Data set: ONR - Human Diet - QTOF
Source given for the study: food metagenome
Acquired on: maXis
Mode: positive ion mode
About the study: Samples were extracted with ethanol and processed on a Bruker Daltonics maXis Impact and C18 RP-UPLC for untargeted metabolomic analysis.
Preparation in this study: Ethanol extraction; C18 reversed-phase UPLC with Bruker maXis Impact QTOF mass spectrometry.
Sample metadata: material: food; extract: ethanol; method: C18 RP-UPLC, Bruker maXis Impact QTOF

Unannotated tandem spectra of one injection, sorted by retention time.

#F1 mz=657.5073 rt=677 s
Strong (above 30% of base peak): 657.5088
Medium (10-30%): 319.2235
Weak (below 10%): 195.1036, 209.0729, 375.2509, 654.5029, 655.3368, 655.3760, 655.5049, 655.5623

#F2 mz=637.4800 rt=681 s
Strong (above 30% of base peak): 637.4824
Medium (10-30%): 283.2630, 311.2926
Weak (below 10%): 265.1372, 312.2977, 335.2602, 351.2155, 635.3250, 635.4388, 635.5045

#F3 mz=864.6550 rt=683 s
Strong (above 30% of base peak): 864.6535
Weak (below 10%): 184.0733, 209.0776, 662.6128

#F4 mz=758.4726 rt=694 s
Strong (above 30% of base peak): 120.9655, 164.0078, 184.0725, 599.5041, 621.4863, 719.4595, 758.4716
Medium (10-30%): 437.2031, 600.5046, 622.4902

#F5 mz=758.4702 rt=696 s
Strong (above 30% of base peak): 164.0075, 184.0729, 599.5044, 621.4868, 719.4608, 758.4698
Medium (10-30%): 120.9663, 437.2076, 600.5014, 622.4911

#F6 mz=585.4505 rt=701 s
Strong (above 30% of base peak): 585.4481
Weak (below 10%): 181.0846, 197.0752, 221.1143, 223.0920, 237.1097, 582.2774, 582.6153, 583.3056, 583.3467

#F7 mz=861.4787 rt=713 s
Strong (above 30% of base peak): 861.4788
Medium (10-30%): 605.2354
Weak (below 10%): 583.2504, 597.4950, 606.2346, 619.4604, 743.4587, 744.4533, 802.5290, 803.5266

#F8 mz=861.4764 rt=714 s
Strong (above 30% of base peak): 861.4779
Medium (10-30%): 605.2402
Weak (below 10%): 237.1055, 270.9819, 583.2476, 619.4834, 743.4622, 802.5383, 803.5688, 859.4573

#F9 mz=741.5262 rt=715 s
Strong (above 30% of base peak): 599.5026, 600.5085
Medium (10-30%): 184.0735, 601.5095
Weak (below 10%): 83.0841, 121.1013, 135.1163, 164.0088, 304.2643, 597.4744

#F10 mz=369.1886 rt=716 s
Strong (above 30% of base peak): 123.0417, 165.0531, 179.0681, 181.0822, 183.0600, 209.0786, 237.1106, 309.1325, 367.1780, 369.1914

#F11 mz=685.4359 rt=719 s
Strong (above 30% of base peak): 685.4355
Weak (below 10%): 685.5393

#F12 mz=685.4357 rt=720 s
Strong (above 30% of base peak): 685.4355

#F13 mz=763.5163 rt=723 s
Strong (above 30% of base peak): 101.0706, 120.9656, 164.0076, 599.5030, 621.4825, 719.4662
Medium (10-30%): 437.2080, 622.4865, 720.4619, 763.5050

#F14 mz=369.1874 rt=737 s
Strong (above 30% of base peak): 123.0415, 177.0875, 181.0875, 209.0805, 237.1058, 309.1320, 309.1634, 311.1425, 367.1719, 369.1829

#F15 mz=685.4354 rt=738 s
Strong (above 30% of base peak): 615.4966, 616.4982, 685.4343
Weak (below 10%): 123.0397, 181.0857, 195.0964, 255.1256, 359.2570, 617.5039, 683.4351

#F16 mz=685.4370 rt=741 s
Strong (above 30% of base peak): 615.4964, 616.4986, 685.4340
Weak (below 10%): 90.9749, 123.0423, 311.1445, 323.1461, 617.5135, 683.3507, 683.4360

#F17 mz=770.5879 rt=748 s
Strong (above 30% of base peak): 702.6009, 703.6072
Medium (10-30%): 704.6096
Weak (below 10%): 123.0390, 223.0924, 295.1457, 705.6071, 724.5802, 725.5825

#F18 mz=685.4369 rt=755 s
Strong (above 30% of base peak): 685.4375
Weak (below 10%): 179.0689, 193.0803, 209.0771, 295.1508, 309.1370, 337.1568, 441.2102, 683.4377, 683.6335

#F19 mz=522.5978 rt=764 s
Strong (above 30% of base peak): 522.5991
Weak (below 10%): 123.0425, 179.0668, 181.0832, 223.0946, 277.1426, 351.1772, 353.1963, 519.3646, 520.2786

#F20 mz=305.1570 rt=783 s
Strong (above 30% of base peak): 305.1558
Medium (10-30%): 303.1433
Weak (below 10%): 91.0553, 167.9931, 303.3093

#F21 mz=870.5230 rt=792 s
Strong (above 30% of base peak): 146.9817, 619.4698, 743.4624, 802.5355, 803.5387
Medium (10-30%): 283.0183, 597.4874, 620.4725, 744.4639, 804.5471

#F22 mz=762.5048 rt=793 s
Strong (above 30% of base peak): 120.9656, 164.0076, 599.5019, 621.4874, 762.5074
Medium (10-30%): 574.4922, 600.5058, 622.4873, 719.4622, 759.4677

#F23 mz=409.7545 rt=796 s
Strong (above 30% of base peak): 317.1782, 319.1931, 335.1895, 337.2050
Medium (10-30%): 124.9997, 163.0152, 184.0743, 318.1810, 336.1926, 338.2080

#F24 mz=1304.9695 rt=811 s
Strong (above 30% of base peak): 701.9614, 703.9594
Medium (10-30%): 683.9562, 702.9694, 711.9607, 713.9511, 1304.9686
Weak (below 10%): 644.0128, 685.9534, 704.9529

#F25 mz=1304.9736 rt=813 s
Strong (above 30% of base peak): 701.9594, 703.9604
Medium (10-30%): 683.9478, 702.9691, 711.9498, 1304.9731
Weak (below 10%): 681.9557, 685.9478, 704.9702, 713.9592

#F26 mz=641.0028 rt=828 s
Strong (above 30% of base peak): 602.0294

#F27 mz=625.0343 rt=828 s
Strong (above 30% of base peak): 622.0289
Medium (10-30%): 540.0059, 623.0316
Weak (below 10%): 393.9709, 455.9878, 475.9929, 477.9901, 558.0169

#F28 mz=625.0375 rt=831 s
Strong (above 30% of base peak): 622.0287
Medium (10-30%): 540.0059, 623.0316
Weak (below 10%): 393.9701, 455.9866, 475.9932, 477.9893, 558.0166

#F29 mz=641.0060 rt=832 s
Strong (above 30% of base peak): 602.0247, 622.0277
Medium (10-30%): 603.0321

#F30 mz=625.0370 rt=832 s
Strong (above 30% of base peak): 622.0287
Medium (10-30%): 540.0059, 623.0317
Weak (below 10%): 393.9702, 455.9872, 475.9942, 477.9891, 558.0169

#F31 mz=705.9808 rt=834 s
Strong (above 30% of base peak): 644.0093
Medium (10-30%): 602.0234, 645.0081, 705.9781
Weak (below 10%): 603.0242, 622.0335

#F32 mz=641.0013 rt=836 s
Strong (above 30% of base peak): 602.0279
Medium (10-30%): 280.4766, 622.0251
